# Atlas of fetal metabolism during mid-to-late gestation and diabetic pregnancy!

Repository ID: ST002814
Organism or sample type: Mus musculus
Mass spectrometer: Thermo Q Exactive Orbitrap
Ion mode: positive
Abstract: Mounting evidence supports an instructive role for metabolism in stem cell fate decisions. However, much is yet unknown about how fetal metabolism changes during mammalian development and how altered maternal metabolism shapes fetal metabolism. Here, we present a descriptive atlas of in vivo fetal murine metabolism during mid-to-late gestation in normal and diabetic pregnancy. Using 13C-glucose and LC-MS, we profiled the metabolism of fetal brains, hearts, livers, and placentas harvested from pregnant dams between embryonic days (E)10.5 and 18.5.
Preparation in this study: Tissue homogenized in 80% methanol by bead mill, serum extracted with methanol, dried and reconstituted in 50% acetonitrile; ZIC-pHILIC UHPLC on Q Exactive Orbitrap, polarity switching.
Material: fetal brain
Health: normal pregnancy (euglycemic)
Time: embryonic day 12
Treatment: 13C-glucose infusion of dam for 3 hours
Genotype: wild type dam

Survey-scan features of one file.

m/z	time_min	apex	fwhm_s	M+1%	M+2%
284.293	8.63	3.4e4	57	-	-
423.181	8.63	2.5e4	80	-	-
256.262	8.63	2.5e4	105	-	-
245.041	8.63	2.0e4	13	-	-
239.030	8.63	1.8e4	13	-	-
89.071	8.63	1.5e4	149	-	-
569.053	8.68	1.8e5	19	15	-
635.097	8.68	1.5e5	13	-	-
142.043	8.68	1.3e5	13	-	-
262.102	8.68	1.2e5	25	16	-
241.048	8.68	8.0e4	19	-	-
142.019	8.68	7.4e4	13	-	-
156.097	8.68	6.0e4	54	-	-
142.030	8.68	5.3e4	25	-	-
890.123	8.68	4.7e4	16	-	-
156.082	8.68	3.9e4	22	-	-
516.061	8.68	3.8e4	16	-	-
142.018	8.68	3.0e4	22	-	-
657.079	8.68	2.4e4	13	-	-
912.158	8.68	1.9e4	13	-	-
309.164	8.68	1.9e4	26	-	-
380.156	8.68	1.7e4	22	-	-
110.071	8.73	2.1e5	60	-	-
220.002	8.73	1.2e5	25	-	-
710.071	8.73	6.9e4	16	23	-
319.159	8.73	6.0e4	19	-	-
776.115	8.73	5.3e4	13	-	-
143.023	8.73	4.8e4	25	-	-
851.088	8.73	3.0e4	13	-	-
385.057	8.73	3.0e4	19	-	-
261.119	8.73	2.7e4	45	-	-
431.089	8.73	2.4e4	16	-	-
245.088	8.73	1.9e4	22	-	-
335.062	8.73	1.2e4	16	-	-
565.080	8.78	2.4e5	16	11	-
276.154	8.78	2.0e5	16	-	-
446.044	8.78	1.2e5	19	-	-
264.038	8.78	8.5e4	22	-	-
343.010	8.78	7.7e4	19	-	-
706.099	8.78	7.6e4	13	-	-
157.073	8.78	6.8e4	32	-	-
221.076	8.78	6.1e4	26	-	-
250.049	8.78	5.9e4	22	-	-
466.018	8.78	5.1e4	16	-	-
494.130	8.78	4.6e4	19	-	-
587.065	8.78	4.5e4	13	-	-
156.128	8.78	3.4e4	35	-	-
382.198	8.78	3.3e4	44	-	-
156.071	8.78	3.1e4	22	-	-
304.160	8.78	2.8e4	19	-	-
142.002	8.78	2.3e4	19	-	-
156.101	8.78	2.2e4	35	-	-
171.087	8.78	2.0e4	42	-	-
305.107	8.78	1.8e4	16	-	-
263.122	8.78	1.7e4	16	-	-
262.025	8.78	1.6e4	16	-	-
215.163	8.78	1.2e4	42	-	-
99.055	8.78	1.0e4	48	-	-
268.101	8.84	2.1e5	22	8	-
305.026	8.84	2.1e5	22	-	-
142.046	8.84	8.0e4	26	-	-
142.009	8.84	7.1e4	25	-	-
205.034	8.84	5.9e4	32	-	-
327.007	8.84	4.2e4	48	-	-
156.056	8.84	4.2e4	35	-	-
223.074	8.84	4.1e4	22	-	-
349.052	8.84	3.2e4	19	-	-
185.989	8.84	2.6e4	16	-	-
257.151	8.84	2.6e4	16	-	-
179.981	8.84	2.5e4	32	-	-
156.026	8.84	2.2e4	22	-	-
262.138	8.84	2.1e4	16	-	-
233.149	8.84	1.6e4	13	-	-
228.060	8.84	1.6e4	16	-	-
183.101	8.84	1.3e4	133	-	-
335.072	8.89	1.1e5	19	-	-
125.071	8.89	3.8e4	258	-	-
186.159	8.89	3.2e4	26	-	-
248.086	8.89	3.0e4	22	-	-
136.096	8.89	2.9e4	19	-	-
248.052	8.89	1.9e4	16	-	-
238.091	8.89	1.4e4	19	-	-
213.132	8.89	1.4e4	114	-	-
118.100	8.89	1.1e4	158	-	-
422.976	8.94	5.5e4	13	-	-
184.023	8.94	3.3e4	22	-	-
403.002	8.94	3.1e4	13	-	-
465.076	8.94	2.7e4	16	-	-
310.085	8.94	2.6e4	58	-	-
120.966	8.94	1.4e4	22	-	-
342.015	8.94	1.2e4	26	-	-
264.158	8.94	9.3e3	36	-	-
212.057	9.00	9.3e4	19	-	-
205.081	9.00	8.2e4	19	-	-
248.075	9.00	8.1e4	19	-	-
338.084	9.00	8.1e4	26	-	-
261.984	9.00	5.1e4	16	-	-
299.968	9.00	4.8e4	23	-	-
379.934	9.00	4.6e4	20	-	-
233.112	9.00	4.5e4	19	-	-
492.005	9.00	3.4e4	23	-	-
294.080	9.00	3.3e4	20	-	-
401.916	9.00	2.4e4	20	-	-
457.923	9.00	2.2e4	16	-	-
250.082	9.00	1.9e4	23	-	-
219.060	9.00	1.3e4	13	-	-
212.060	9.05	1.8e5	42	-	-
324.057	9.05	1.5e5	26	-	-
588.083	9.05	8.9e4	16	-	-
266.085	9.05	7.2e4	20	-	-
88.112	9.05	7.0e4	23	-	-
402.054	9.05	4.5e4	23	-	-
459.900	9.05	4.5e4	16	-	-
389.129	9.05	4.3e4	20	-	-
132.101	9.05	3.3e4	200	-	-
112.050	9.05	2.7e4	23	-	-
321.127	9.05	2.5e4	23	-	-
686.059	9.05	2.4e4	13	-	-
268.092	9.05	2.1e4	13	-	-
416.858	9.05	1.9e4	13	-	-
366.079	9.05	1.7e4	16	-	-
284.132	9.05	1.5e4	19	-	-
281.072	9.05	1.4e4	16	-	-
499.892	9.05	1.3e4	13	-	-
114.055	9.05	1.3e4	369	-	-
152.073	9.05	1.0e4	19	-	-
174.127	9.05	1.0e4	36	-	-
128.070	9.05	9.8e3	19	-	-
151.086	9.05	9.2e3	32	-	-
190.106	9.11	2.1e5	420	-	-
383.114	9.11	1.5e5	19	16	-
212.176	9.11	1.2e5	58	-	-
617.945	9.11	1.1e5	39	-	-
618.071	9.11	8.6e4	48	-	-
122.081	9.11	8.3e4	132	-	-
618.196	9.11	7.4e4	42	-	-
219.025	9.11	7.1e4	19	-	-
212.080	9.11	6.7e4	127	-	-
309.093	9.11	6.3e4	96	20	-
279.046	9.11	6.2e4	13	-	-
212.136	9.11	5.9e4	16	-	-
469.047	9.11	4.6e4	16	-	-
215.101	9.11	4.1e4	23	-	-
706.366	9.11	4.1e4	29	-	-
545.042	9.11	3.8e4	13	-	-
265.138	9.11	3.7e4	16	-	-
706.223	9.11	3.4e4	45	-	-
562.151	9.11	3.3e4	16	-	-
283.076	9.11	3.2e4	26	-	-
262.091	9.11	3.1e4	26	-	-
190.070	9.11	3.1e4	26	-	-
152.070	9.11	2.7e4	23	-	-
212.049	9.11	2.7e4	10	-	-
618.447	9.11	2.6e4	36	-	-
336.892	9.11	2.5e4	23	-	-
212.071	9.11	2.1e4	26	-	-
346.039	9.11	2.0e4	26	-	-
433.884	9.11	1.9e4	13	-	-
217.081	9.11	1.8e4	122	-	-
273.953	9.11	1.4e4	19	-	-
512.945	9.11	1.4e4	13	-	-
195.064	9.11	1.3e4	26	-	-
218.123	9.11	1.2e4	16	-	-
430.859	9.11	1.2e4	13	-	-
150.058	9.11	1.1e4	45	-	-
212.013	9.16	9.3e4	26	-	-
243.025	9.16	8.5e4	26	25	17
278.062	9.16	7.9e4	29	-	-
283.017	9.16	7.7e4	19	25	-
293.144	9.16	5.5e4	19	-	-
288.031	9.16	5.0e4	16	-	-
266.049	9.16	4.8e4	16	-	-
228.122	9.16	4.7e4	134	-	-
282.099	9.16	3.9e4	32	-	-
414.882	9.16	3.2e4	23	-	-
235.116	9.16	3.1e4	590	-	-
358.874	9.16	2.8e4	19	-	-
279.684	9.16	2.7e4	26	-	-
353.918	9.16	2.2e4	19	-	-
338.900	9.16	1.9e4	23	-	-
706.509	9.16	1.7e4	39	-	-
198.112	9.16	1.5e4	113	-	-
436.863	9.16	1.5e4	13	-	-
184.090	9.16	1.5e4	51	-	-
496.968	9.16	1.4e4	13	-	-
438.840	9.16	1.3e4	13	-	-
309.014	9.16	1.2e4	13	-	-
304.030	9.16	1.1e4	16	-	-
261.036	9.22	1.7e5	19	21	14
310.111	9.22	1.5e5	16	-	-
204.061	9.22	9.7e4	16	-	-
312.118	9.22	7.0e4	16	-	-
247.102	9.22	6.9e4	19	-	-
311.115	9.22	6.8e4	19	-	-
316.132	9.22	4.8e4	16	-	-
240.924	9.22	4.3e4	26	-	-
256.926	9.22	4.3e4	26	-	-
176.961	9.22	4.3e4	32	-	-
192.986	9.22	4.0e4	13	-	-
705.936	9.22	3.7e4	16	-	-
278.908	9.22	3.5e4	23	-	-
706.079	9.22	3.4e4	42	-	-
313.122	9.22	3.3e4	16	-	-
617.695	9.22	2.8e4	52	-	-
380.110	9.22	2.5e4	13	-	-
274.039	9.22	2.3e4	16	-	-
237.015	9.22	1.9e4	13	-	-
198.942	9.22	1.8e4	23	-	-
218.983	9.22	1.7e4	78	-	-
455.088	9.22	1.7e4	13	-	-
267.056	9.22	1.7e4	13	-	-
246.035	9.22	1.6e4	19	-	-
249.045	9.22	1.1e4	19	-	-
253.179	9.22	1.0e4	35	-	-
434.332	9.22	9.4e3	42	-	-
171.005	9.27	1.2e5	19	12	-
273.035	9.27	7.0e4	19	-	-
617.820	9.27	6.4e4	36	80	-
142.947	9.27	5.3e4	26	-	-
188.031	9.27	5.3e4	19	-	-
500.020	9.27	4.1e4	23	-	-
408.105	9.27	3.8e4	19	-	-
313.027	9.27	3.5e4	19	-	-
291.046	9.27	3.2e4	19	-	-
308.073	9.27	3.0e4	16	-	-
174.015	9.27	3.0e4	16	-	-
219.097	9.27	2.7e4	19	-	-
347.165	9.27	2.6e4	16	-	-
219.004	9.27	2.6e4	13	-	-
332.052	9.27	2.3e4	32	-	-
321.056	9.27	2.2e4	29	-	-
184.180	9.27	1.8e4	39	-	-
236.072	9.27	1.2e4	23	-	-
191.041	9.27	1.1e4	13	-	-
231.010	9.32	1.1e5	19	-	-
338.013	9.32	4.7e4	13	-	-
303.046	9.32	4.0e4	23	-	-
212.067	9.32	3.3e4	32	-	-
246.984	9.32	2.6e4	16	-	-
298.021	9.32	2.4e4	16	-	-
554.075	9.32	1.7e4	13	-	-
209.992	9.32	1.7e4	13	-	-
193.987	9.32	1.5e4	29	-	-
346.123	9.32	1.2e4	16	-	-
217.178	9.32	9.2e3	19	-	-
333.058	9.38	1.7e5	19	-	-
316.031	9.38	1.1e5	19	-	-
186.015	9.38	9.6e4	16	-	-
589.041	9.38	8.4e4	13	36	-
665.035	9.38	4.8e4	13	-	-
428.077	9.38	3.1e4	16	-	-
198.027	9.38	2.5e4	13	-	-
171.137	9.38	2.0e4	213	-	-
205.117	9.38	1.7e4	26	-	-
618.572	9.38	1.6e4	39	-	-
202.106	9.38	1.4e4	223	-	-
306.180	9.38	9.9e3	25	-	-
590.106	9.43	1.7e5	19	22	-
587.096	9.43	1.6e5	19	47	-
226.055	9.43	1.6e5	26	-	-
589.102	9.43	6.1e4	19	-	-
427.093	9.43	5.6e4	16	-	-
337.170	9.43	4.7e4	19	-	-
567.059	9.43	2.8e4	13	-	-
309.164	9.43	2.5e4	19	-	-
193.133	9.43	2.4e4	320	-	-
296.059	9.43	1.9e4	16	-	-
280.065	9.43	1.6e4	16	-	-
250.037	9.43	1.4e4	48	-	-
365.128	9.43	1.4e4	16	-	-
262.142	9.43	1.3e4	26	-	-
408.017	9.43	1.2e4	13	-	-
263.053	9.43	1.1e4	16	-	-
212.086	9.48	2.0e5	149	-	-
212.061	9.48	1.9e5	95	8	-
252.143	9.48	6.4e4	606	-	-
205.154	9.48	6.4e4	26	-	-
212.073	9.48	6.1e4	16	-	-
212.111	9.48	4.6e4	91	-	-
725.922	9.48	3.7e4	32	-	-
154.044	9.48	3.7e4	774	-	-
366.094	9.48	3.5e4	19	-	-
318.175	9.48	3.3e4	16	-	-
221.992	9.48	3.1e4	22	-	-
246.132	9.48	2.5e4	169	-	-
214.970	9.48	2.2e4	52	-	-
426.989	9.48	1.5e4	29	-	-
229.198	9.48	1.2e4	42	-	-
256.164	9.54	1.3e5	586	15	-
710.217	9.54	1.2e5	52	-	-
709.788	9.54	1.2e5	26	13	-
513.017	9.54	1.1e5	22	20	-
627.945	9.54	1.1e5	35	34	20
348.068	9.54	9.5e4	22	16	-
709.644	9.54	5.2e4	29	50	-
276.194	9.54	4.9e4	596	-	-
605.976	9.54	4.5e4	29	-	-
828.085	9.54	4.3e4	62	90	-
257.148	9.54	3.9e4	135	-	-
538.081	9.54	3.0e4	16	-	-
649.019	9.54	2.9e4	26	-	-
507.697	9.54	2.3e4	19	-	-
911.999	9.54	2.1e4	19	-	-
425.043	9.54	1.9e4	22	-	-
427.050	9.54	1.4e4	19	-	-
726.972	9.54	1.4e4	13	-	-
97.028	9.54	1.4e4	22	-	-
188.091	9.54	1.3e4	68	-	-
225.122	9.54	1.2e4	45	-	-
189.148	9.54	1.2e4	61	-	-
180.101	9.54	1.1e4	32	-	-
187.096	9.54	1.1e4	26	-	-
242.157	9.54	1.0e4	181	-	-
213.122	9.54	9.8e3	45	-	-
139.017	9.59	2.0e5	35	-	-
621.315	9.59	1.7e5	22	-	-
364.063	9.59	1.7e5	19	13	-
546.996	9.59	1.6e5	22	28	17
179.057	9.59	1.5e5	16	-	-
621.566	9.59	1.1e5	32	-	-
400.242	9.59	9.5e4	370	-	-
135.048	9.59	6.5e4	16	-	-
180.044	9.59	6.3e4	35	-	-
97.991	9.59	5.4e4	32	-	-
212.052	9.59	4.8e4	32	-	-
710.504	9.59	4.7e4	52	-	-
180.060	9.59	4.6e4	16	-	-
589.006	9.59	4.1e4	22	-	-
159.039	9.59	3.9e4	16	-	-
136.051	9.59	3.8e4	16	-	-
621.816	9.59	3.7e4	48	-	-
827.918	9.59	3.2e4	55	121	-
621.942	9.59	3.2e4	26	-	-
567.966	9.59	3.0e4	35	-	-
136.056	9.59	1.8e4	16	-	-
365.205	9.59	1.8e4	363	-	-
394.187	9.59	1.8e4	107	-	-
126.999	9.59	1.6e4	13	-	-
157.028	9.59	1.6e4	39	-	-
291.117	9.59	1.6e4	13	-	-
290.071	9.59	1.3e4	45	-	-
421.198	9.59	1.3e4	22	-	-
206.102	9.59	1.2e4	145	-	-
218.101	9.59	1.2e4	22	-	-
124.041	9.59	1.0e4	126	-	-
212.127	9.64	1.8e5	61	-	-
212.105	9.64	1.6e5	140	-	-
710.074	9.64	1.5e5	48	-	-
136.061	9.64	1.2e5	91	-	-
212.058	9.64	1.2e5	98	13	-
710.361	9.64	7.6e4	29	-	-
586.973	9.64	6.5e4	29	-	-
212.108	9.64	6.4e4	113	-	-
212.114	9.64	6.0e4	42	-	-
319.112	9.64	5.9e4	16	-	-
212.138	9.64	4.4e4	26	-	-
508.126	9.64	3.4e4	22	-	-
284.082	9.64	3.2e4	13	-	-
576.012	9.64	3.2e4	19	-	-
280.112	9.64	2.6e4	19	-	-
545.945	9.64	2.2e4	22	-	-
590.985	9.64	2.0e4	19	-	-
258.661	9.64	1.8e4	39	-	-
267.056	9.64	1.6e4	13	-	-
195.976	9.64	1.6e4	16	-	-
590.027	9.64	1.5e4	16	-	-
165.067	9.64	1.4e4	32	-	-
226.106	9.64	1.2e4	131	-	-
231.142	9.64	9.6e3	35	-	-
242.641	9.70	1.8e5	19	21	-
261.036	9.70	1.6e5	19	21	13
709.931	9.70	1.5e5	48	-	-
621.441	9.70	1.4e5	29	-	-
621.190	9.70	1.1e5	39	67	-
225.015	9.70	6.7e4	19	26	-
621.064	9.70	4.8e4	29	33	-
281.072	9.70	3.9e4	22	-	-
333.084	9.70	2.9e4	81	-	-
768.028	9.70	2.7e4	13	-	-
484.274	9.70	2.4e4	19	-	-
244.116	9.70	2.4e4	137	-	-
199.032	9.70	2.2e4	22	-	-
247.092	9.70	1.4e4	29	-	-
993.700	9.70	1.4e4	26	-	-
993.502	9.70	1.4e4	29	-	-
772.038	9.70	1.3e4	13	-	-
270.180	9.70	1.0e4	29	-	-
277.101	9.75	1.7e5	16	15	6
744.079	9.75	7.2e4	19	-	-
551.949	9.75	6.1e4	35	33	-
283.017	9.75	4.2e4	22	-	-
372.543	9.75	2.9e4	16	-	-
750.065	9.75	2.7e4	26	-	-
145.097	9.75	2.2e4	45	-	-
462.192	9.75	1.9e4	23	-	-
567.928	9.75	1.3e4	26	-	-
752.128	9.75	1.3e4	22	-	-
643.923	9.75	1.2e4	26	-	-
202.143	9.75	1.2e4	61	-	-
81.045	9.75	9.8e3	26	-	-
